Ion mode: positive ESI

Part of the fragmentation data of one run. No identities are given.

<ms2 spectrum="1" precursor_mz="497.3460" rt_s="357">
<mass>133.085 184.072 185.069 222.974 415.181 463.353 494.248 494.310 495.320 497.345</mass>
<rel_int>51 251 46 43 57 37 40 108 188 999</rel_int>
</ms2>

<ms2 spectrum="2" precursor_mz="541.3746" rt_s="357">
<mass>125.097 213.109 323.253 357.228 490.310 538.329 538.831 539.319 539.398 541.371</mass>
<rel_int>56 54 55 60 69 184 60 278 77 999</rel_int>
</ms2>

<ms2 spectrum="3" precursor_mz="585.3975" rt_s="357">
<mass>133.086 173.114 199.134 275.200 425.334 582.361 582.856 583.266 583.366 585.399</mass>
<rel_int>86 90 77 71 71 259 252 81 385 999</rel_int>
</ms2>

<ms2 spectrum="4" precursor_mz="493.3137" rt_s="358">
<mass>143.064 153.130 184.074 199.155 307.271 323.255 473.328 491.293 491.357 493.313</mass>
<rel_int>103 139 242 81 128 81 85 319 105 999</rel_int>
</ms2>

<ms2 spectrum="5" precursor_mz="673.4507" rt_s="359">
<mass>89.062 133.085 199.132 307.262 467.314 485.312 669.892 670.420 671.406 673.448</mass>
<rel_int>65 60 99 71 94 84 77 160 122 999</rel_int>
</ms2>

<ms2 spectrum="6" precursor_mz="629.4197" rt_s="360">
<mass>145.099 176.163 199.129 389.227 568.342 626.321 626.389 626.871 627.401 629.423</mass>
<rel_int>48 61 51 42 61 50 194 93 126 999</rel_int>
</ms2>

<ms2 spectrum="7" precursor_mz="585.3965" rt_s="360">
<mass>133.085 263.239 287.142 309.283 582.316 582.362 582.847 583.375 583.858 585.396</mass>
<rel_int>34 40 40 43 73 108 144 75 34 999</rel_int>
</ms2>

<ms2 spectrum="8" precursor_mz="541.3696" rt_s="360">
<mass>121.099 228.108 293.144 307.260 523.314 523.351 538.323 538.822 539.351 541.371</mass>
<rel_int>31 31 34 46 51 29 79 39 149 999</rel_int>
</ms2>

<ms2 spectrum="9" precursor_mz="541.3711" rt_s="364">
<mass>133.085 151.076 163.110 178.100 307.261 308.253 538.353 539.295 539.357 541.371</mass>
<rel_int>18 17 19 20 31 23 27 18 190 999</rel_int>
</ms2>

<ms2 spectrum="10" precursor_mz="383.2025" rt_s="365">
<mass>113.059 121.062 122.099 133.086 185.026 193.045 211.143 341.212 360.218 383.206</mass>
<rel_int>62 91 62 60 72 69 66 91 62 999</rel_int>
</ms2>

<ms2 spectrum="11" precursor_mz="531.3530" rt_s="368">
<mass>89.061 133.087 201.147 227.126 369.221 371.241 529.317 529.372 529.811 531.352</mass>
<rel_int>69 82 72 94 59 108 633 195 218 999</rel_int>
</ms2>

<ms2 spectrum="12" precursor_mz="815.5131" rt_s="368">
<mass>89.058 133.086 215.123 729.403 811.526 812.500 812.575 813.000 813.508 815.514</mass>
<rel_int>16 16 15 46 34 33 18 21 33 999</rel_int>
</ms2>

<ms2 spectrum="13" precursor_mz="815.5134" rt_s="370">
<mass>194.126 271.156 287.144 319.224 463.253 729.406 730.406 811.564 813.497 815.511</mass>
<rel_int>8 8 10 8 10 56 16 20 12 999</rel_int>
</ms2>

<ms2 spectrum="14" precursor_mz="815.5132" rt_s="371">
<mass>199.096 375.199 479.238 567.292 729.404 730.410 811.556 812.547 813.498 815.512</mass>
<rel_int>11 15 10 11 46 11 30 10 10 999</rel_int>
</ms2>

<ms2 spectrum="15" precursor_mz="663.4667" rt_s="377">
<mass>85.102 89.061 133.087 165.097 254.145 291.238 435.326 660.433 661.451 663.466</mass>
<rel_int>19 39 62 20 17 17 18 51 382 999</rel_int>
</ms2>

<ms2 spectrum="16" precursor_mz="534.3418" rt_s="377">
<mass>133.086 177.112 531.322 531.387 531.830 532.321 532.388 534.336</mass>
<rel_int>115 97 101 999 81 48 395 886</rel_int>
</ms2>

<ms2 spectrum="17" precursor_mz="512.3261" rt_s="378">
<mass>89.059 133.084 177.112 221.137 327.200 501.329 509.331 509.825 510.326 512.324</mass>
<rel_int>120 122 97 71 100 49 175 49 51 999</rel_int>
</ms2>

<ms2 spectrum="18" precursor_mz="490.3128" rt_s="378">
<mass>89.060 133.087 155.098 177.112 395.227 487.307 487.360 487.805 488.367 490.312</mass>
<rel_int>146 160 119 131 59 194 709 114 388 999</rel_int>
</ms2>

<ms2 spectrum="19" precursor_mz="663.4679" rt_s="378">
<mass>89.061 133.086 177.111 291.219 660.348 660.389 660.444 660.891 661.451 663.465</mass>
<rel_int>21 29 30 15 17 19 22 15 253 999</rel_int>
</ms2>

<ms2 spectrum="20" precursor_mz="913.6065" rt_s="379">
<mass>133.086 325.275 611.336 909.517 909.585 909.672 910.510 910.610 910.649 913.605</mass>
<rel_int>11 12 10 19 15 18 11 16 11 999</rel_int>
</ms2>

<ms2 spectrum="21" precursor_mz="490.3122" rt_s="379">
<mass>89.062 133.085 177.113 199.122 210.117 487.303 487.361 487.804 488.363 490.312</mass>
<rel_int>94 218 95 53 52 121 999 57 435 749</rel_int>
</ms2>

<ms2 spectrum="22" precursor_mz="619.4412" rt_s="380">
<mass>243.940 245.937 247.934 393.973 475.992 477.988 540.005 558.016 617.423 619.439</mass>
<rel_int>53 62 53 61 70 77 194 45 108 999</rel_int>
</ms2>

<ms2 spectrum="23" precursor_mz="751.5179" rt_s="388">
<mass>748.568 751.519</mass>
<rel_int>8 999</rel_int>
</ms2>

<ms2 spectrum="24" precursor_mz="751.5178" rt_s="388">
<mass>748.571 751.518</mass>
<rel_int>11 999</rel_int>
</ms2>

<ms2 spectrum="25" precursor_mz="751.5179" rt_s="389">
<mass>747.568 751.518</mass>
<rel_int>5 999</rel_int>
</ms2>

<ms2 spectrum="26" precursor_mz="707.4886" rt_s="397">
<mass>707.492</mass>
<rel_int>999</rel_int>
</ms2>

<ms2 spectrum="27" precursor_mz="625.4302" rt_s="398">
<mass>245.938 427.359 445.368 446.372 540.006 558.015 622.029 622.449 623.034</mass>
<rel_int>51 52 180 72 102 44 999 67 250</rel_int>
</ms2>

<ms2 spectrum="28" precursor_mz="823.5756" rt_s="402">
<mass>283.258 355.283 501.404 819.524 819.599 820.024 820.521 820.619 821.551 823.574</mass>
<rel_int>15 12 12 22 10 36 11 17 17 999</rel_int>
</ms2>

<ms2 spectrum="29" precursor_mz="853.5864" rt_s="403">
<mass>89.063 141.091 215.127 849.553 849.645 850.540 850.643 851.538 851.579 853.585</mass>
<rel_int>9 7 8 10 21 10 13 10 12 999</rel_int>
</ms2>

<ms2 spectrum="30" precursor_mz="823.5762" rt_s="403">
<mass>184.076 221.138 307.267 357.239 819.518 819.612 820.028 820.523 821.546 823.576</mass>
<rel_int>9 7 7 7 25 14 18 27 20 999</rel_int>
</ms2>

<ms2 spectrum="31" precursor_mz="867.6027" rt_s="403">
<mass>227.143 270.327 311.263 589.375 863.633 864.046 864.636 865.499 865.569 867.602</mass>
<rel_int>7 8 8 9 23 14 11 14 11 999</rel_int>
</ms2>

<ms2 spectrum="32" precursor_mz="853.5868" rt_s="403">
<mass>133.084 177.114 199.136 525.333 849.580 849.639 850.632 851.569 853.586</mass>
<rel_int>5 5 8 5 9 20 19 10 999</rel_int>
</ms2>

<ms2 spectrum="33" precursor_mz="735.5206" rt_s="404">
<mass>89.056 133.083 175.095 215.126 731.966 732.472 732.961 733.459 733.508 735.522</mass>
<rel_int>14 15 14 18 85 59 30 25 18 999</rel_int>
</ms2>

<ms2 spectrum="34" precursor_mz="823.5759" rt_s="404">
<mass>215.128 270.317 819.521 819.635 820.019 820.524 820.619 821.492 821.560 823.575</mass>
<rel_int>10 9 20 11 38 26 11 13 23 999</rel_int>
</ms2>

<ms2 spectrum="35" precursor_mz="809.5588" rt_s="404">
<mass>89.062 133.083 215.128 805.477 805.521 805.605 806.612 807.495 807.532 809.560</mass>
<rel_int>7 7 6 6 6 29 16 8 7 999</rel_int>
</ms2>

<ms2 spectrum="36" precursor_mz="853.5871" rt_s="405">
<mass>149.136 153.092 199.134 371.227 480.380 818.983 849.644 850.628 851.580 853.586</mass>
<rel_int>7 5 8 5 6 6 18 8 10 999</rel_int>
</ms2>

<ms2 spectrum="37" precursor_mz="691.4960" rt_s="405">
<mass>133.085 177.110 265.158 270.315 687.444 687.941 688.443 688.935 689.461 691.497</mass>
<rel_int>32 20 14 15 23 81 112 23 31 999</rel_int>
</ms2>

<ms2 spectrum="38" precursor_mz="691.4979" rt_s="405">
<mass>89.060 133.084 177.113 687.436 687.944 688.447 688.542 688.949 689.484 691.496</mass>
<rel_int>19 20 21 22 100 62 16 22 34 999</rel_int>
</ms2>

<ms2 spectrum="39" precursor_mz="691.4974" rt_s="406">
<mass>89.061 133.086 177.114 687.435 687.936 688.441 688.941 689.407 689.479 691.497</mass>
<rel_int>9 17 14 38 125 68 39 13 53 999</rel_int>
</ms2>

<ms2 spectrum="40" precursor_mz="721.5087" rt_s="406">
<mass>133.086 177.110 184.074 223.139 427.301 515.385 718.447 719.416 719.503 721.506</mass>
<rel_int>19 6 11 6 5 6 11 10 18 999</rel_int>
</ms2>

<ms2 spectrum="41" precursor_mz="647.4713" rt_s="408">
<mass>89.061 133.087 177.120 184.074 643.913 644.416 644.918 645.406 645.455 647.470</mass>
<rel_int>22 17 9 12 114 112 45 17 24 999</rel_int>
</ms2>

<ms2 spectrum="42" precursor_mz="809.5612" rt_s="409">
<mass>805.519 805.608 806.606 807.437 807.546 809.559</mass>
<rel_int>10 13 5 5 9 999</rel_int>
</ms2>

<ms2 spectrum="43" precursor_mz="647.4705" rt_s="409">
<mass>89.061 133.088 177.113 283.262 643.915 644.414 644.916 645.407 645.453 647.470</mass>
<rel_int>20 18 12 15 156 115 42 11 24 999</rel_int>
</ms2>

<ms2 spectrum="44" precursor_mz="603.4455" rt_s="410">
<mass>89.061 133.086 177.112 283.264 599.406 599.888 600.393 600.891 601.428 603.443</mass>
<rel_int>13 22 23 16 10 96 139 23 32 999</rel_int>
</ms2>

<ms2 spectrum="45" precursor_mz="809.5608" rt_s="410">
<mass>89.061 805.520 805.607 806.015 806.606 807.516 807.555 807.612 809.561</mass>
<rel_int>6 10 22 7 13 5 9 6 999</rel_int>
</ms2>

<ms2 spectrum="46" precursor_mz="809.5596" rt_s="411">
<mass>89.059 805.515 805.609 806.617 807.554 809.560</mass>
<rel_int>6 6 13 7 6 999</rel_int>
</ms2>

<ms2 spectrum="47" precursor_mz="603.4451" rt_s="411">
<mass>89.061 133.084 177.109 283.263 599.379 599.890 600.392 600.890 601.424 603.444</mass>
<rel_int>14 16 17 20 9 153 135 47 23 999</rel_int>
</ms2>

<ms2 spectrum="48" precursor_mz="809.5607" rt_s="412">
<mass>805.518 805.614 806.606 807.450 809.560</mass>
<rel_int>5 12 10 5 999</rel_int>
</ms2>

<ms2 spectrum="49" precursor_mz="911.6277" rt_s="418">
<mass>89.058 177.114 283.260 284.266 907.612 907.668 908.604 908.687 909.594 911.627</mass>
<rel_int>7 5 15 6 17 21 12 10 12 999</rel_int>
</ms2>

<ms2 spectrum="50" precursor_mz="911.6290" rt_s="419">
<mass>283.261 907.606 907.665 908.603 908.680 909.598 911.628</mass>
<rel_int>7 13 22 12 12 9 999</rel_int>
</ms2>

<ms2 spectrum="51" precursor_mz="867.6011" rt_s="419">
<mass>89.061 144.076 283.257 863.555 863.657 864.040 864.568 864.656 865.578 867.600</mass>
<rel_int>8 8 15 14 11 8 12 10 12 999</rel_int>
</ms2>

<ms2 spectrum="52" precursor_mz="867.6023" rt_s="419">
<mass>89.060 283.264 863.565 863.642 864.578 864.645 865.582 865.650 867.601</mass>
<rel_int>6 20 10 22 11 18 12 5 999</rel_int>
</ms2>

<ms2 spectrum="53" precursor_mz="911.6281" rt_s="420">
<mass>89.060 133.085 907.593 907.664 908.511 908.596 908.692 909.564 909.612 911.627</mass>
<rel_int>6 5 25 11 7 13 9 8 10 999</rel_int>
</ms2>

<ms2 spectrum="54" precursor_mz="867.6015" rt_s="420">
<mass>863.571 863.654 864.568 864.656 865.569 867.602</mass>
<rel_int>15 22 15 15 14 999</rel_int>
</ms2>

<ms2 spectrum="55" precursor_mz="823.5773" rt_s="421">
<mass>89.059 133.083 283.266 819.554 819.627 820.549 820.624 821.553 823.576</mass>
<rel_int>6 6 13 9 14 11 11 10 999</rel_int>
</ms2>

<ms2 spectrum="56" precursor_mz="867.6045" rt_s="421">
<mass>863.577 863.648 864.570 864.644 865.570 867.600</mass>
<rel_int>15 16 12 9 10 999</rel_int>
</ms2>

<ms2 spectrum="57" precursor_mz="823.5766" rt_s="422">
<mass>819.546 819.625 820.539 820.617 821.545 823.575</mass>
<rel_int>11 12 9 8 9 999</rel_int>
</ms2>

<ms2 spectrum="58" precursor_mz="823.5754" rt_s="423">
<mass>819.544 819.629 820.545 821.563 823.576</mass>
<rel_int>12 8 14 7 999</rel_int>
</ms2>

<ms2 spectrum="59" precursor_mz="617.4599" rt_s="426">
<mass>245.935 283.261 331.952 393.968 475.993 540.007 558.015 613.890 614.398 617.459</mass>
<rel_int>47 58 40 48 34 107 35 99 44 999</rel_int>
</ms2>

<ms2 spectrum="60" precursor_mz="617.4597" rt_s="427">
<mass>245.936 283.261 393.972 455.986 540.005 558.020 613.888 614.382 614.895 617.460</mass>
<rel_int>47 49 53 37 114 34 85 67 34 999</rel_int>
</ms2>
